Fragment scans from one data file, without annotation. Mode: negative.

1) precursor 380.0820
(45.990,39)
(59.012,77)
(61.983,39)
(65.011,39)
(92.022,126)
(93.029,39)
(94.977,58)
(133.993,39)
(135.030,999)
(135.966,58)
(136.033,607)
(144.044,58)
(145.040,58)
(152.031,39)
(164.069,39)
(182.081,58)
(191.047,39)
(206.077,39)
(283.280,39)
(284.268,133)
(317.886,39)
(317.901,39)

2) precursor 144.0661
(54.031,999)
(74.021,999)

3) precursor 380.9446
(59.011,999)
(78.952,284)
(78.957,284)
(96.966,284)
(158.925,284)
(171.009,144)
(210.941,144)
(218.888,144)
(290.901,284)
(290.915,144)
(362.891,144)

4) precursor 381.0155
(59.011,999)
(78.913,142)
(78.957,559)
(125.032,142)
(176.990,283)
(195.007,283)
(318.884,283)
(321.047,425)

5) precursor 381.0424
(42.998,69)
(59.010,999)
(78.954,69)
(85.026,69)
(96.957,137)
(99.006,69)
(105.989,69)
(143.041,137)
(143.047,206)
(160.000,69)
(168.980,69)
(175.019,69)
(181.054,69)
(204.028,69)
(205.031,69)
(225.052,206)
(243.016,69)
(243.055,69)
(243.071,69)
(260.871,69)
(318.892,206)
(362.896,137)

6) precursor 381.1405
(41.995,44)
(58.027,44)
(59.011,972)
(78.032,344)
(78.912,44)
(88.037,530)
(112.031,44)
(115.081,217)
(135.053,371)
(149.029,44)
(157.094,88)
(159.082,88)
(175.019,44)
(179.042,870)
(201.085,999)
(280.895,44)
(318.882,44)
(362.915,44)

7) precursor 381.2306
(59.011,513)
(78.915,95)
(79.954,95)
(96.956,257)
(126.901,999)
(227.191,48)
(228.844,48)
(283.251,95)
(285.271,144)
(315.950,48)
(325.181,48)
(353.195,191)
(353.237,48)
(381.232,746)

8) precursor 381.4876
(59.011,999)
(61.985,116)
(70.942,116)
(87.972,173)
(89.020,58)
(115.993,58)
(122.970,58)
(123.949,116)
(125.042,58)
(127.940,58)
(140.973,239)
(142.967,239)
(193.976,116)
(195.971,173)
(222.004,58)
(283.258,58)
(319.875,58)

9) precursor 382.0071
(45.991,81)
(59.011,200)
(60.015,81)
(61.984,999)
(63.991,40)
(96.955,160)
(138.054,122)
(139.052,40)
(164.036,599)
(182.047,160)
(183.040,40)
(198.953,81)
(198.975,40)
(199.007,40)
(224.010,40)
(268.005,40)
(284.279,40)
(286.009,40)
(297.151,81)

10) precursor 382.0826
(45.989,90)
(59.013,90)
(60.014,46)
(61.986,979)
(98.018,90)
(99.984,46)
(101.053,46)
(148.034,46)
(148.044,46)
(164.034,90)
(180.068,90)
(205.157,46)
(213.184,136)
(214.183,227)
(268.005,46)
(278.181,46)
(281.243,136)
(284.270,136)
(338.089,46)
(338.269,46)
(382.081,999)

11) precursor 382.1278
(45.991,92)
(59.012,371)
(60.014,92)
(61.986,476)
(78.916,61)
(96.963,61)
(112.982,31)
(126.908,123)
(184.019,31)
(284.265,123)
(286.263,31)
(296.189,31)
(297.153,999)
(298.158,92)
(319.875,61)

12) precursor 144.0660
(41.997,33)
(74.022,999)
